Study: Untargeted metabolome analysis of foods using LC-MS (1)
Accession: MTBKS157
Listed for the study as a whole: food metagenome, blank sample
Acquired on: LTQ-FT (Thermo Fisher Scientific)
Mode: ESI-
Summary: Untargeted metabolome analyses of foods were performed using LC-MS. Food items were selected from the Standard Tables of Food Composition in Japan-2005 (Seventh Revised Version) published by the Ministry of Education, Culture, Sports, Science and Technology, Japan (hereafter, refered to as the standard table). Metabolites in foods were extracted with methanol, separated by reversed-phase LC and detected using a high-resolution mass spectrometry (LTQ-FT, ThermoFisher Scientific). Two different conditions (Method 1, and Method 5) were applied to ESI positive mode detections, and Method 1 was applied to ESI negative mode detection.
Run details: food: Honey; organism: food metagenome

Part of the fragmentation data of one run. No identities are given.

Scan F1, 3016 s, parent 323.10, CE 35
Mz:160.98, height:1000 | Mz:233.09, height:743 | Mz:305.20, height:405 | Mz:112.99, height:270 | Mz:142.93, height:236 | Mz:100.95, height:234 | Mz:178.96, height:145 | Mz:221.07, height:135 | Mz:279.16, height:124 | Mz:203.08, height:109 | Mz:277.05, height:98 | Mz:125.00, height:69 | Mz:293.18, height:68 | Mz:235.01, height:58 | Mz:263.12, height:55 | Mz:275.10, height:55 | Mz:167.06, height:51 | Mz:130.81, height:46 | Mz:159.00, height:36 | Mz:215.01, height:36 | Mz:119.00, height:31

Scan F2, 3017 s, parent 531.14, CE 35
Mz:351.18, height:1000 | Mz:339.18, height:995 | Mz:191.11, height:413 | Mz:215.06, height:257 | Mz:357.10, height:249 | Mz:367.30, height:199 | Mz:513.26, height:166 | Mz:173.04, height:79 | Mz:177.06, height:67 | Mz:487.45, height:64 | Mz:486.63, height:60 | Mz:485.30, height:48 | Mz:307.10, height:47 | Mz:343.04, height:38 | Mz:501.20, height:38

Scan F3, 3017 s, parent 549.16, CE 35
Mz:503.25, height:1000 | Mz:459.19, height:439 | Mz:489.34, height:175 | Mz:531.43, height:170 | Mz:429.25, height:142 | Mz:369.34, height:90 | Mz:530.56, height:86 | Mz:505.04, height:81 | Mz:386.32, height:79 | Mz:457.44, height:64 | Mz:368.33, height:63 | Mz:487.09, height:50 | Mz:371.38, height:50 | Mz:367.18, height:50 | Mz:507.31, height:47 | Mz:521.16, height:46 | Mz:412.43, height:44 | Mz:453.06, height:43 | Mz:460.20, height:43 | Mz:485.17, height:42 | Mz:387.36, height:37 | Mz:449.46, height:37 | Mz:519.06, height:37 | Mz:261.35, height:35 | Mz:316.19, height:35 | Mz:441.24, height:33 | Mz:470.48, height:33 | Mz:503.86, height:30

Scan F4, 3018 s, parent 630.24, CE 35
Mz:469.32, height:1000 | Mz:495.30, height:863 | Mz:470.30, height:425 | Mz:468.33, height:376 | Mz:496.32, height:332 | Mz:494.40, height:312 | Mz:359.30, height:91 | Mz:332.18, height:68 | Mz:358.26, height:62 | Mz:333.34, height:59 | Mz:521.41, height:44

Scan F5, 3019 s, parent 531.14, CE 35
Mz:351.10, height:1000 | Mz:339.21, height:811 | Mz:191.10, height:299 | Mz:215.11, height:174 | Mz:357.18, height:151 | Mz:367.19, height:123 | Mz:513.32, height:72 | Mz:172.90, height:52 | Mz:177.10, height:44

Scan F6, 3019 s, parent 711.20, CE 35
Mz:667.06, height:1000 | Mz:531.29, height:626 | Mz:503.25, height:524 | Mz:621.05, height:455 | Mz:664.94, height:423 | Mz:693.02, height:410 | Mz:548.50, height:364 | Mz:517.48, height:364 | Mz:427.24, height:316 | Mz:589.44, height:268 | Mz:675.40, height:266 | Mz:577.72, height:252 | Mz:681.16, height:249 | Mz:313.16, height:218 | Mz:607.21, height:214 | Mz:532.50, height:196 | Mz:528.14, height:188 | Mz:504.38, height:172 | Mz:547.57, height:171 | Mz:452.96, height:149 | Mz:307.42, height:149 | Mz:672.93, height:148 | Mz:377.35, height:139 | Mz:467.29, height:132 | Mz:371.59, height:121 | Mz:353.12, height:116 | Mz:605.22, height:116 | Mz:323.00, height:111

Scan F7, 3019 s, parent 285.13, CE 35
Mz:267.15, height:1000 | Mz:241.13, height:209 | Mz:221.14, height:135 | Mz:268.32, height:101 | Mz:254.91, height:65 | Mz:239.13, height:62 | Mz:183.14, height:60 | Mz:138.94, height:51 | Mz:200.84, height:47 | Mz:129.03, height:45 | Mz:269.26, height:44 | Mz:205.04, height:43 | Mz:257.19, height:38 | Mz:155.02, height:36 | Mz:211.12, height:33 | Mz:223.29, height:33 | Mz:265.07, height:33 | Mz:133.13, height:32

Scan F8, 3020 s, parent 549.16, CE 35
Mz:503.27, height:1000 | Mz:458.94, height:220 | Mz:531.31, height:131 | Mz:429.27, height:125 | Mz:530.63, height:115 | Mz:488.06, height:71 | Mz:505.35, height:69 | Mz:368.34, height:63 | Mz:489.28, height:58 | Mz:369.16, height:58 | Mz:521.34, height:55 | Mz:381.37, height:54 | Mz:443.31, height:50 | Mz:539.99, height:48 | Mz:529.20, height:41 | Mz:375.36, height:40 | Mz:262.73, height:39 | Mz:425.15, height:35 | Mz:452.74, height:32 | Mz:506.29, height:31 | Mz:461.29, height:30

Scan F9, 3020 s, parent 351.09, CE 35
Mz:305.03, height:1000 | Mz:172.94, height:987 | Mz:323.15, height:100 | Mz:306.17, height:84 | Mz:333.34, height:76 | Mz:307.22, height:72 | Mz:215.10, height:64 | Mz:176.99, height:50 | Mz:110.93, height:49

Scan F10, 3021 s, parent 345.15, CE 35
Mz:255.18, height:1000 | Mz:327.04, height:424 | Mz:183.12, height:402 | Mz:143.01, height:376 | Mz:160.95, height:84 | Mz:285.09, height:84 | Mz:131.01, height:56 | Mz:309.16, height:46 | Mz:257.24, height:35 | Mz:315.28, height:31

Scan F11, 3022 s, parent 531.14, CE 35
Mz:351.10, height:1000 | Mz:339.25, height:646 | Mz:191.03, height:204 | Mz:357.11, height:152 | Mz:367.21, height:141 | Mz:215.00, height:116 | Mz:513.28, height:87 | Mz:343.14, height:44 | Mz:487.48, height:36 | Mz:172.99, height:35 | Mz:179.17, height:33

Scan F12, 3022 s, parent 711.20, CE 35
Mz:531.02, height:1000 | Mz:503.15, height:633 | Mz:679.04, height:625 | Mz:692.24, height:567 | Mz:675.54, height:479 | Mz:667.41, height:478 | Mz:614.92, height:404 | Mz:665.11, height:363 | Mz:630.09, height:362 | Mz:638.47, height:347 | Mz:534.35, height:320 | Mz:681.13, height:291 | Mz:519.06, height:267 | Mz:615.56, height:246 | Mz:666.02, height:226 | Mz:693.45, height:215 | Mz:548.32, height:214 | Mz:707.24, height:203 | Mz:591.49, height:203 | Mz:580.81, height:196 | Mz:680.34, height:183 | Mz:670.81, height:167 | Mz:525.46, height:144 | Mz:556.33, height:135 | Mz:648.18, height:129 | Mz:653.70, height:126 | Mz:489.37, height:121 | Mz:341.22, height:116
